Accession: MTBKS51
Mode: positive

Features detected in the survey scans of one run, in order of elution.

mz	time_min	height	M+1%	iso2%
419.332	15.50	7.2e1	-	-
679.673	15.50	5.4e1	-	-
761.484	15.50	4.4e1	-	-
630.589	15.51	1.6e2	-	-
599.519	15.51	1.2e2	-	-
141.964	15.51	1.1e2	-	-
487.391	15.51	1.0e2	-	-
282.284	15.51	1.0e2	-	-
433.351	15.51	9.8e1	-	-
643.584	15.51	7.3e1	-	-
569.481	15.51	6.8e1	-	-
146.985	15.51	6.5e1	-	-
696.619	15.51	5.6e1	-	-
338.342	15.51	5.5e1	-	-
393.321	15.51	5.0e1	-	-
469.359	15.51	4.6e1	-	-
516.454	15.52	1.8e2	-	-
454.436	15.52	1.6e2	-	-
660.637	15.52	1.5e2	-	-
623.622	15.52	1.1e2	-	-
678.683	15.52	1.0e2	-	-
543.467	15.52	1.0e2	-	-
647.622	15.52	9.4e1	-	-
391.292	15.52	8.5e1	-	-
541.445	15.52	7.5e1	-	-
431.340	15.52	5.6e1	-	-
291.256	15.52	4.9e1	-	-
691.682	15.52	4.7e1	-	-
476.423	15.53	1.6e2	-	-
445.339	15.53	1.3e2	-	-
541.548	15.53	1.2e2	-	-
460.384	15.53	8.8e1	-	-
599.530	15.53	8.5e1	-	-
688.665	15.53	8.3e1	-	-
146.988	15.53	6.5e1	-	-
791.586	15.53	4.6e1	-	-
678.253	15.53	4.4e1	-	-
375.275	15.53	3.9e1	-	-
636.633	15.53	1.8e2	-	-
448.389	15.53	1.0e2	-	-
471.476	15.53	7.3e1	-	-
412.387	15.53	6.0e1	-	-
158.970	15.53	5.9e1	-	-
595.474	15.53	5.3e1	-	-
286.911	15.53	5.0e1	-	-
354.293	15.53	4.1e1	-	-
418.339	15.53	3.9e1	-	-
440.360	15.54	1.5e2	-	-
587.528	15.54	1.5e2	-	-
654.596	15.54	8.8e1	-	-
686.646	15.54	8.6e1	-	-
499.402	15.54	8.4e1	-	-
514.541	15.54	6.9e1	-	-
704.696	15.54	6.8e1	-	-
103.961	15.54	4.1e1	-	-
451.398	15.55	1.2e2	-	-
489.407	15.55	1.2e2	-	-
684.601	15.55	1.0e2	-	-
700.531	15.55	6.2e1	-	-
444.459	15.55	3.9e1	-	-
533.487	15.56	1.9e2	-	-
512.407	15.56	1.0e2	-	-
501.423	15.56	9.8e1	-	-
670.614	15.56	9.7e1	-	-
583.597	15.56	8.6e1	-	-
380.332	15.56	7.2e1	-	-
666.688	15.56	6.8e1	56	-
663.466	15.56	5.1e1	-	-
415.298	15.56	4.4e1	-	-
628.564	15.57	1.6e2	-	-
515.434	15.57	9.9e1	-	-
500.517	15.57	8.3e1	-	-
443.341	15.57	8.2e1	-	-
696.637	15.57	7.2e1	-	-
659.625	15.57	6.7e1	-	-
556.589	15.57	6.1e1	-	-
165.995	15.57	4.7e1	-	-
336.298	15.57	4.5e1	-	-
182.973	15.58	1.7e2	-	-
650.650	15.58	1.6e2	-	-
531.465	15.58	1.5e2	-	-
543.458	15.58	1.3e2	-	-
488.419	15.58	1.3e2	-	-
557.475	15.58	1.3e2	-	-
601.541	15.58	1.2e2	-	-
640.578	15.58	1.1e2	-	-
649.637	15.58	1.1e2	-	-
635.631	15.58	9.3e1	-	-
455.439	15.58	7.7e1	-	-
457.350	15.58	6.9e1	-	-
428.420	15.58	6.2e1	-	-
394.351	15.58	6.1e1	-	-
351.276	15.58	5.7e1	-	-
689.675	15.58	4.7e1	-	-
445.333	15.59	1.3e2	-	-
611.631	15.59	8.7e1	-	-
704.683	15.59	6.8e1	-	-
669.608	15.59	6.4e1	-	-
702.685	15.59	6.4e1	-	-
555.455	15.59	6.0e1	-	-
432.355	15.59	5.5e1	-	-
458.371	15.59	5.4e1	-	-
378.323	15.59	4.8e1	-	-
638.651	15.59	1.3e2	-	-
607.600	15.59	1.3e2	-	-
363.287	15.59	7.7e1	-	-
379.305	15.59	7.5e1	-	-
471.361	15.59	6.4e1	-	-
357.271	15.59	6.0e1	-	-
354.304	15.59	6.0e1	-	-
573.510	15.60	1.5e2	-	-
545.481	15.60	1.4e2	-	-
443.346	15.60	9.0e1	-	-
629.575	15.60	8.3e1	-	-
616.453	15.60	7.3e1	-	-
441.420	15.60	6.0e1	-	-
659.513	15.60	6.0e1	-	-
679.681	15.60	4.8e1	-	-
810.532	15.61	1.5e2	58	-
545.487	15.61	1.4e2	-	-
664.660	15.61	1.2e2	-	-
462.410	15.61	1.1e2	-	-
655.581	15.61	8.1e1	-	-
541.442	15.61	7.4e1	-	-
740.672	15.61	4.4e1	-	-
732.731	15.61	4.2e1	-	-
585.504	15.62	1.2e2	-	-
437.390	15.62	1.2e2	-	-
623.610	15.62	1.2e2	-	-
698.632	15.62	1.0e2	-	-
649.626	15.62	1.0e2	-	-
599.415	15.62	8.0e1	-	-
700.669	15.62	7.3e1	-	-
790.585	15.62	5.5e1	80	-
395.227	15.62	3.8e1	-	-
617.575	15.63	1.3e2	-	-
690.675	15.63	9.8e1	-	-
425.380	15.63	8.6e1	-	-
682.623	15.63	8.3e1	-	-
569.479	15.63	7.2e1	-	-
659.635	15.63	7.0e1	-	-
458.467	15.63	5.6e1	-	-
392.306	15.63	4.8e1	-	-
165.998	15.63	4.6e1	-	-
470.359	15.63	3.9e1	-	-
483.467	15.64	1.7e2	-	-
502.436	15.64	1.6e2	-	-
589.546	15.64	1.5e2	-	-
631.591	15.64	1.2e2	-	-
363.283	15.64	6.7e1	-	-
472.485	15.64	6.7e1	-	-
407.343	15.64	6.4e1	-	-
706.707	15.64	5.0e1	-	-
658.511	15.64	1.0e2	-	-
459.365	15.64	1.0e2	-	-
663.651	15.64	1.0e2	-	-
501.415	15.64	9.7e1	-	-
426.397	15.64	9.4e1	-	-
444.357	15.64	5.7e1	-	-
385.346	15.64	4.3e1	-	-
584.511	15.65	1.8e2	-	-
628.570	15.65	1.7e2	-	-
644.601	15.65	1.6e2	-	-
587.536	15.65	1.3e2	-	-
582.490	15.65	9.7e1	-	-
527.435	15.65	9.3e1	-	-
673.641	15.65	6.4e1	-	-
393.328	15.65	5.9e1	-	-
687.647	15.65	5.9e1	-	-
368.317	15.65	4.2e1	-	-
475.402	15.66	1.1e2	-	-
474.406	15.66	1.0e2	-	-
442.439	15.66	8.1e1	-	-
486.395	15.66	8.0e1	-	-
471.370	15.66	5.9e1	-	-
455.357	15.66	5.8e1	-	-
581.466	15.66	5.6e1	-	-
689.664	15.66	5.5e1	-	-
633.605	15.67	1.2e2	-	-
401.292	15.67	1.0e2	-	-
406.334	15.67	6.1e1	-	-
441.429	15.67	6.0e1	-	-
707.484	15.67	5.1e1	-	-
341.286	15.68	5.8e1	-	-
589.552	15.69	1.6e2	-	-
338.345	15.69	1.6e2	-	-
540.444	15.69	8.9e1	-	-
456.348	15.69	4.3e1	-	-
612.547	15.70	1.9e2	-	-
493.456	15.70	1.8e2	-	-
603.565	15.70	1.5e2	-	-
581.578	15.70	1.4e2	-	-
410.359	15.70	1.3e2	-	-
456.449	15.70	1.2e2	38	-
499.504	15.70	1.1e2	-	-
515.435	15.70	9.8e1	-	-
243.889	15.70	9.8e1	-	-
282.282	15.70	9.7e1	-	-
366.318	15.70	9.0e1	-	-
643.584	15.70	8.7e1	-	-
